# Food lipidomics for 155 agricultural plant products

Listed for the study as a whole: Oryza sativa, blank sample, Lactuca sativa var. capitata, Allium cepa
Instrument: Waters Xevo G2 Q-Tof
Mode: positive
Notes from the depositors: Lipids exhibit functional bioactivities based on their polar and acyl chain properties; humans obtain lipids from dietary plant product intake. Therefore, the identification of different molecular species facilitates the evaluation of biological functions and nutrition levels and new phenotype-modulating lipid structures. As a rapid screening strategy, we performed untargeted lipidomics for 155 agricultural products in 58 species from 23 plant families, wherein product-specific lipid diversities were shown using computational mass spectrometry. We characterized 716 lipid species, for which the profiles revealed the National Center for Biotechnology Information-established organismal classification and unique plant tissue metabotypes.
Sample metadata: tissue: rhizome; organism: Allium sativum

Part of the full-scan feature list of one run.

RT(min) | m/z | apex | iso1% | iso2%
6.97 | 784.574 | 2.6e2 | - | -
6.97 | 1471.978 | 4.9e2 | - | -
6.98 | 142.121 | 3.3e2 | - | -
6.98 | 1451.979 | 2.5e2 | - | -
6.98 | 114.093 | 2.7e2 | - | -
6.98 | 912.759 | 6.7e2 | - | -
6.98 | 167.032 | 4.6e2 | - | -
6.99 | 1469.001 | 8.5e2 | - | -
6.99 | 279.160 | 6.6e2 | - | -
7.00 | 782.575 | 4.2e2 | - | -
7.00 | 197.006 | 3.7e2 | - | -
7.00 | 913.767 | 8.3e2 | - | -
7.00 | 782.555 | 5.6e2 | - | -
7.01 | 849.283 | 7.9e2 | - | -
7.01 | 1450.989 | 4.8e2 | - | -
7.01 | 575.505 | 2.9e2 | - | -
7.01 | 199.167 | 6.5e2 | - | -
7.02 | 848.306 | 5.1e2 | - | -
7.02 | 764.703 | 2.4e2 | - | -
7.02 | 151.126 | 5.4e2 | - | -
7.02 | 759.571 | 3.5e2 | - | -
7.02 | 755.733 | 3.3e2 | - | -
7.03 | 1450.012 | 8.0e2 | - | -
7.03 | 147.931 | 6.5e2 | - | -
7.03 | 156.138 | 3.4e2 | - | -
7.03 | 219.171 | 2.6e2 | - | -
7.03 | 942.744 | 3.6e2 | - | -
7.03 | 723.667 | 5.1e2 | - | -
7.03 | 695.445 | 3.3e2 | - | -
7.04 | 723.681 | 4.4e2 | - | -
7.04 | 1472.960 | 3.6e2 | - | -
7.04 | 427.380 | 4.5e2 | - | -
7.05 | 301.218 | 5.0e2 | - | -
7.05 | 199.166 | 4.6e2 | - | -
7.05 | 848.298 | 2.6e2 | - | -
7.05 | 147.933 | 8.4e2 | - | -
7.05 | 279.160 | 7.0e2 | - | -
7.05 | 751.708 | 4.3e2 | - | -
7.05 | 151.123 | 3.6e2 | - | -
7.06 | 1451.003 | 5.2e2 | - | -
7.06 | 690.515 | 3.8e2 | - | -
7.06 | 753.697 | 3.1e2 | - | -
7.06 | 712.657 | 8.4e2 | 64 | 18
7.06 | 149.932 | 8.4e2 | - | -
7.06 | 782.568 | 6.6e2 | - | -
7.06 | 1469.043 | 6.6e2 | - | -
7.06 | 759.576 | 3.6e2 | - | -
7.06 | 754.698 | 3.2e2 | - | -
7.06 | 137.108 | 2.6e2 | - | -
7.06 | 1469.978 | 2.4e2 | - | -
7.06 | 149.025 | 8.0e2 | - | -
7.06 | 714.519 | 4.2e2 | - | -
7.06 | 209.079 | 2.6e2 | - | -
7.07 | 128.110 | 3.7e2 | - | -
7.07 | 575.507 | 3.4e2 | - | -
7.07 | 251.126 | 2.9e2 | - | -
7.07 | 1468.063 | 2.6e2 | - | -
7.07 | 813.672 | 3.7e2 | - | -
7.08 | 1010.826 | 4.9e2 | - | -
7.08 | 1466.996 | 7.4e2 | - | -
7.09 | 155.118 | 3.2e2 | - | -
7.09 | 188.962 | 4.7e2 | - | -
7.09 | 1471.924 | 3.0e2 | - | -
7.09 | 716.524 | 2.8e2 | - | -
7.10 | 854.728 | 4.1e2 | - | -
7.10 | 715.501 | 3.4e2 | - | -
7.10 | 903.554 | 2.5e2 | - | -
7.11 | 690.506 | 6.1e2 | - | -
7.11 | 759.566 | 4.8e2 | - | -
7.11 | 714.496 | 3.1e2 | - | -
7.11 | 795.622 | 6.9e2 | - | -
7.11 | 139.124 | 5.7e2 | - | -
7.11 | 1468.009 | 4.4e2 | - | -
7.12 | 190.958 | 7.5e2 | - | -
7.12 | 854.696 | 7.0e2 | - | -
7.12 | 912.750 | 2.4e2 | - | -
7.12 | 855.716 | 5.2e2 | - | -
7.12 | 338.339 | 4.6e2 | - | -
7.13 | 858.530 | 5.1e2 | - | -
7.13 | 207.160 | 3.2e2 | - | -
7.13 | 392.281 | 3.1e2 | - | -
7.13 | 853.680 | 6.2e2 | - | -
7.13 | 427.379 | 5.1e2 | - | -
7.13 | 855.699 | 3.1e2 | - | -
7.13 | 782.557 | 4.3e2 | - | -
7.13 | 129.101 | 3.0e2 | - | -
7.14 | 151.124 | 5.8e2 | - | -
7.14 | 810.690 | 3.5e2 | - | -
7.14 | 768.673 | 7.5e2 | - | -
7.14 | 808.684 | 4.4e2 | - | -
7.14 | 1036.868 | 3.2e2 | - | -
7.14 | 809.677 | 2.3e2 | - | -
7.15 | 858.543 | 8.3e2 | 79 | 73
7.15 | 751.659 | 6.4e2 | - | -
7.15 | 1466.997 | 4.4e2 | - | -
7.15 | 199.176 | 3.0e2 | - | -
7.15 | 857.539 | 7.8e2 | - | -
7.15 | 167.033 | 4.6e2 | - | -
7.15 | 769.664 | 4.1e2 | - | -
7.16 | 782.567 | 5.8e2 | - | -
7.16 | 714.496 | 5.3e2 | - | -
7.16 | 183.150 | 3.8e2 | - | -
7.16 | 812.669 | 9.1e2 | - | -
7.16 | 933.776 | 7.4e2 | - | -
7.16 | 895.669 | 4.6e2 | - | -
7.16 | 338.337 | 2.9e2 | - | -
7.16 | 155.115 | 2.4e2 | - | -
7.16 | 156.139 | 2.6e2 | - | -
7.16 | 125.112 | 2.6e2 | - | -
7.16 | 142.122 | 2.4e2 | - | -
7.17 | 812.646 | 5.2e2 | - | -
7.17 | 769.681 | 4.0e2 | - | -
7.17 | 419.320 | 2.9e2 | - | -
7.17 | 171.151 | 6.8e2 | - | -
7.18 | 188.964 | 7.2e2 | - | -
7.18 | 919.744 | 4.7e2 | 35 | -
7.18 | 301.222 | 4.4e2 | - | -
7.18 | 1443.022 | 3.6e2 | - | -
7.18 | 714.522 | 3.0e2 | - | -
7.18 | 1020.837 | 2.4e2 | - | -
7.18 | 783.581 | 2.3e2 | - | -
7.18 | 931.751 | 9.0e2 | - | -
7.18 | 149.024 | 7.2e2 | - | -
7.18 | 918.764 | 5.2e2 | - | -
7.18 | 896.677 | 3.8e2 | - | -
7.19 | 1467.010 | 3.4e2 | - | -
7.19 | 760.582 | 2.9e2 | - | -
7.19 | 1007.810 | 3.2e2 | - | -
7.19 | 190.957 | 7.6e2 | - | -
7.19 | 169.130 | 4.5e2 | - | -
7.19 | 1006.820 | 3.1e2 | - | -
7.20 | 888.764 | 7.8e2 | - | -
7.20 | 931.730 | 4.0e2 | - | -
7.20 | 720.472 | 3.1e2 | - | -
7.20 | 946.755 | 2.7e2 | - | -
7.20 | 960.768 | 2.5e2 | - | -
7.20 | 895.690 | 3.2e2 | - | -
7.20 | 930.813 | 3.1e2 | - | -
7.21 | 1444.016 | 3.7e2 | - | -
7.21 | 155.118 | 3.3e2 | - | -
7.21 | 889.784 | 4.5e2 | - | -
7.21 | 1467.998 | 3.1e2 | - | -
7.21 | 251.183 | 2.7e2 | - | -
7.22 | 199.174 | 5.3e2 | - | -
7.22 | 139.120 | 3.2e2 | - | -
7.22 | 1467.034 | 3.2e2 | - | -
7.22 | 450.357 | 2.8e2 | - | -
7.22 | 142.127 | 2.7e2 | - | -
7.22 | 199.170 | 4.0e2 | - | -
7.22 | 279.155 | 3.3e2 | - | -
7.22 | 139.126 | 2.4e2 | - | -
7.23 | 944.765 | 3.7e2 | - | -
7.23 | 575.510 | 2.3e2 | - | -
7.23 | 888.787 | 7.6e2 | - | -
7.23 | 690.519 | 6.2e2 | - | -
7.23 | 167.034 | 6.0e2 | - | -
7.23 | 752.700 | 3.1e2 | - | -
7.24 | 190.958 | 8.9e2 | - | -
7.24 | 301.217 | 2.9e2 | - | -
7.25 | 169.135 | 8.6e2 | - | -
7.25 | 882.737 | 7.8e2 | - | -
7.25 | 695.453 | 2.3e2 | - | -
7.25 | 974.602 | 4.8e2 | - | -
7.26 | 973.616 | 3.1e2 | - | -
7.26 | 883.745 | 4.2e2 | - | -
7.26 | 945.767 | 4.0e2 | - | -
7.26 | 914.778 | 3.8e2 | - | -
7.26 | 139.123 | 2.9e2 | - | -
7.26 | 716.519 | 2.4e2 | - | -
7.26 | 183.152 | 5.9e2 | - | -
7.26 | 883.724 | 5.2e2 | - | -
7.26 | 199.164 | 2.9e2 | - | -
7.26 | 759.566 | 2.6e2 | - | -
7.26 | 840.704 | 2.6e2 | - | -
7.27 | 878.721 | 6.8e2 | - | -
7.27 | 758.574 | 5.7e2 | - | -
7.27 | 170.128 | 6.5e2 | - | -
7.27 | 142.123 | 5.8e2 | - | -
7.27 | 752.672 | 3.1e2 | - | -
7.27 | 918.744 | 2.6e2 | - | -
7.28 | 983.269 | 2.8e2 | - | -
7.28 | 517.297 | 3.7e2 | - | -
7.28 | 690.500 | 3.6e2 | - | -
7.29 | 982.286 | 3.4e2 | - | -
7.29 | 428.389 | 2.6e2 | - | -
7.29 | 279.153 | 2.3e2 | - | -
7.29 | 980.285 | 5.5e2 | - | -
7.29 | 301.211 | 3.0e2 | - | -
7.29 | 151.127 | 4.0e2 | - | -
7.29 | 199.133 | 2.5e2 | - | -
7.30 | 758.566 | 7.0e2 | - | -
7.30 | 129.102 | 3.4e2 | - | -
7.30 | 188.964 | 5.3e2 | - | -
7.31 | 147.931 | 8.0e2 | - | -
7.31 | 392.288 | 5.2e2 | - | -
7.31 | 983.289 | 3.0e2 | - | -
7.31 | 199.178 | 2.8e2 | - | -
7.31 | 155.119 | 3.6e2 | - | -
7.31 | 167.035 | 3.0e2 | - | -
7.32 | 759.581 | 5.5e2 | - | -
7.32 | 199.170 | 2.7e2 | - | -
7.32 | 171.144 | 8.2e2 | - | -
7.32 | 209.081 | 3.3e2 | - | -
7.32 | 419.313 | 3.2e2 | - | -
7.33 | 128.107 | 4.9e2 | - | -
7.33 | 392.286 | 5.6e2 | - | -
7.33 | 151.122 | 4.5e2 | - | -
7.33 | 207.163 | 2.5e2 | - | -
7.34 | 188.955 | 7.0e2 | - | -
7.34 | 338.341 | 4.6e2 | - | -
7.34 | 146.122 | 2.3e2 | - | -
7.34 | 867.727 | 8.1e2 | 39 | -
7.35 | 279.166 | 5.3e2 | - | -
7.35 | 137.111 | 4.8e2 | - | -
7.35 | 419.312 | 2.5e2 | - | -
7.36 | 908.764 | 3.5e2 | - | -
7.36 | 151.119 | 3.3e2 | - | -
7.37 | 167.036 | 3.0e2 | - | -
7.37 | 234.058 | 2.8e2 | - | -
7.37 | 427.374 | 3.8e2 | - | -
7.37 | 114.092 | 3.6e2 | - | -
7.37 | 616.555 | 3.3e2 | - | -
7.37 | 169.134 | 7.4e2 | - | -
7.38 | 782.573 | 8.1e2 | - | -
7.38 | 158.154 | 2.6e2 | - | -
7.39 | 715.508 | 4.1e2 | - | -
7.39 | 156.140 | 2.9e2 | - | -
7.39 | 920.309 | 8.0e2 | - | -
7.39 | 147.933 | 6.9e2 | - | -
7.39 | 183.146 | 4.7e2 | - | -
7.39 | 782.587 | 3.1e2 | - | -
7.39 | 428.379 | 2.8e2 | - | -
7.40 | 128.104 | 3.8e2 | - | -
7.40 | 167.033 | 2.8e2 | - | -
7.40 | 149.025 | 7.8e2 | - | -
7.40 | 149.932 | 7.2e2 | - | -
7.40 | 923.314 | 4.2e2 | - | -
7.41 | 864.775 | 6.6e2 | - | -
7.41 | 392.289 | 4.9e2 | - | -
7.42 | 151.125 | 5.2e2 | - | -
7.43 | 913.686 | 9.1e2 | 36 | -
7.43 | 949.759 | 5.9e2 | - | -
7.43 | 301.218 | 4.3e2 | - | -
7.43 | 251.185 | 2.8e2 | - | -
7.43 | 128.108 | 2.3e2 | - | -
7.44 | 966.778 | 6.3e2 | - | -
7.44 | 896.742 | 6.3e2 | - | -
7.44 | 981.791 | 5.9e2 | - | -
7.44 | 1022.820 | 5.6e2 | - | -
7.44 | 915.641 | 4.7e2 | - | -
7.44 | 968.790 | 2.8e2 | - | -
7.46 | 913.656 | 8.8e2 | - | -
7.46 | 1022.850 | 7.5e2 | - | -
7.46 | 195.124 | 5.3e2 | - | -
7.47 | 908.750 | 4.9e2 | - | -
7.47 | 994.801 | 3.6e2 | - | -
7.47 | 1024.843 | 3.4e2 | - | -
7.47 | 392.280 | 2.9e2 | - | -
7.48 | 964.778 | 8.3e2 | - | -
7.48 | 714.513 | 5.6e2 | - | -
7.48 | 759.567 | 5.1e2 | - | -
7.48 | 183.142 | 2.5e2 | - | -
7.49 | 784.605 | 2.6e2 | - | -
7.50 | 199.177 | 3.3e2 | - | -
7.50 | 151.122 | 2.5e2 | - | -
7.51 | 740.676 | 3.5e2 | - | -
7.51 | 908.767 | 3.4e2 | - | -
7.52 | 972.816 | 2.8e2 | - | -
7.52 | 167.035 | 3.7e2 | - | -
7.52 | 864.752 | 3.1e2 | - | -
7.52 | 870.761 | 2.8e2 | - | -
7.53 | 714.488 | 4.5e2 | - | -
7.53 | 918.794 | 4.3e2 | - | -
7.53 | 450.347 | 3.3e2 | - | -
7.53 | 924.781 | 3.4e2 | - | -
7.53 | 894.781 | 2.7e2 | - | -
7.54 | 759.579 | 4.0e2 | - | -
7.54 | 183.155 | 3.9e2 | - | -
7.54 | 301.209 | 3.5e2 | - | -
7.54 | 251.127 | 2.5e2 | - | -
7.54 | 997.812 | 2.4e2 | - | -
7.54 | 149.028 | 4.7e2 | - | -
7.54 | 199.168 | 2.9e2 | - | -
7.55 | 151.124 | 5.0e2 | - | -
7.55 | 427.380 | 3.4e2 | - | -
7.55 | 996.850 | 2.6e2 | - | -
7.55 | 883.764 | 5.0e2 | - | -
7.55 | 125.108 | 2.3e2 | - | -
7.56 | 923.789 | 9.2e2 | - | -
7.56 | 169.139 | 3.7e2 | - | -
7.56 | 338.349 | 3.0e2 | - | -
7.56 | 207.158 | 2.8e2 | - | -
7.56 | 147.932 | 8.4e2 | - | -
7.56 | 155.118 | 6.0e2 | - | -
7.56 | 690.514 | 4.3e2 | - | -
7.56 | 946.784 | 4.1e2 | - | -
7.56 | 450.364 | 3.7e2 | - | -
7.56 | 909.786 | 3.6e2 | - | -
7.56 | 158.154 | 2.9e2 | - | -
7.56 | 882.733 | 7.0e2 | - | -
7.56 | 128.107 | 2.6e2 | - | -
7.56 | 714.524 | 2.5e2 | - | -
7.57 | 916.805 | 7.3e2 | - | -
7.57 | 128.111 | 4.5e2 | - | -
7.57 | 871.756 | 4.4e2 | - | -
7.57 | 279.151 | 3.3e2 | - | -
7.57 | 695.452 | 2.6e2 | - | -
7.57 | 644.592 | 2.6e2 | - | -
7.58 | 922.768 | 7.3e2 | - | -
7.58 | 301.216 | 5.7e2 | - | -
7.58 | 167.035 | 3.8e2 | - | -
7.58 | 872.776 | 2.4e2 | - | -
7.58 | 183.148 | 5.9e2 | - | -
7.58 | 392.290 | 5.0e2 | - | -
7.58 | 151.124 | 4.7e2 | - | -
7.58 | 754.702 | 4.3e2 | - | -
7.59 | 167.033 | 5.3e2 | - | -
7.59 | 427.376 | 4.2e2 | - | -
7.59 | 874.683 | 4.2e2 | - | -
7.59 | 782.565 | 4.2e2 | - | -
7.61 | 889.676 | 6.3e2 | - | -
7.61 | 985.845 | 4.7e2 | - | -
7.61 | 672.621 | 4.6e2 | - | -
7.61 | 690.501 | 4.1e2 | - | -
7.61 | 614.556 | 3.0e2 | - | -
7.62 | 984.828 | 7.5e2 | - | -
7.62 | 766.691 | 4.0e2 | - | -
7.62 | 158.157 | 3.5e2 | - | -
7.62 | 715.508 | 3.3e2 | - | -
7.63 | 912.779 | 7.9e2 | - | -
7.63 | 129.102 | 3.6e2 | - | -
7.64 | 912.790 | 8.6e2 | - | -
7.64 | 754.692 | 3.7e2 | - | -
7.64 | 999.843 | 3.2e2 | - | -
7.65 | 279.152 | 5.2e2 | - | -
7.65 | 956.807 | 3.0e2 | - | -
7.65 | 301.213 | 2.6e2 | - | -
7.66 | 985.812 | 8.1e2 | - | -
7.66 | 714.507 | 4.0e2 | - | -
7.66 | 890.663 | 3.7e2 | - | -
7.66 | 830.713 | 3.0e2 | - | -
7.68 | 998.829 | 4.6e2 | - | -
7.68 | 147.936 | 4.5e2 | - | -
7.68 | 952.805 | 3.7e2 | - | -
7.68 | 977.828 | 3.2e2 | - | -
7.68 | 925.748 | 2.8e2 | - | -
7.68 | 780.702 | 2.5e2 | - | -
7.70 | 983.620 | 7.5e2 | - | -
7.70 | 968.807 | 5.8e2 | - | -
7.70 | 877.741 | 5.5e2 | - | -
7.70 | 978.810 | 4.3e2 | 77 | -
7.70 | 188.960 | 4.1e2 | - | -
7.70 | 139.127 | 2.4e2 | - | -
7.72 | 149.932 | 7.2e2 | - | -
7.72 | 149.026 | 5.2e2 | - | -
7.72 | 983.804 | 4.2e2 | - | -
7.72 | 147.931 | 3.8e2 | - | -
7.72 | 251.186 | 2.4e2 | - | -
7.72 | 209.080 | 2.3e2 | - | -
7.72 | 987.783 | 2.3e2 | - | -
7.74 | 968.787 | 8.9e2 | 70 | -
7.74 | 151.123 | 4.1e2 | - | -
7.74 | 781.706 | 3.7e2 | - | -
7.74 | 982.789 | 3.7e2 | - | -
7.74 | 207.157 | 2.9e2 | - | -
7.76 | 714.498 | 4.7e2 | - | -
7.76 | 183.141 | 2.7e2 | - | -
7.78 | 994.324 | 7.2e2 | - | -
7.78 | 956.777 | 5.6e2 | - | -
7.78 | 818.724 | 4.5e2 | - | -
7.78 | 997.335 | 4.0e2 | - | -
7.80 | 887.714 | 9.2e2 | - | -
7.80 | 920.767 | 8.3e2 | - | -
7.80 | 970.781 | 4.9e2 | - | -
7.80 | 758.552 | 3.9e2 | - | -
7.80 | 128.107 | 3.1e2 | - | -
7.80 | 995.348 | 3.1e2 | - | -
7.80 | 695.459 | 2.4e2 | - | -
7.80 | 207.169 | 2.4e2 | - | -
7.81 | 909.741 | 7.6e2 | - | -
7.81 | 996.799 | 7.2e2 | 86 | -
7.81 | 301.220 | 4.8e2 | - | -
7.81 | 691.511 | 4.5e2 | - | -
7.81 | 338.336 | 4.4e2 | - | -
7.81 | 427.379 | 4.0e2 | - | -
7.81 | 171.128 | 3.4e2 | - | -
7.81 | 951.752 | 3.1e2 | - | -
7.81 | 955.767 | 2.5e2 | - | -
7.82 | 998.832 | 6.3e2 | - | -
7.82 | 849.694 | 6.3e2 | - | -
7.82 | 769.704 | 4.2e2 | - | -
7.82 | 780.714 | 3.5e2 | - | -
7.83 | 149.025 | 5.9e2 | - | -
7.83 | 782.556 | 4.7e2 | - | -
7.83 | 915.774 | 4.5e2 | - | -
7.83 | 887.681 | 3.6e2 | - | -
7.83 | 866.681 | 3.5e2 | - | -
7.83 | 885.645 | 2.9e2 | - | -
7.84 | 818.718 | 3.9e2 | - | -
7.84 | 199.171 | 3.5e2 | - | -
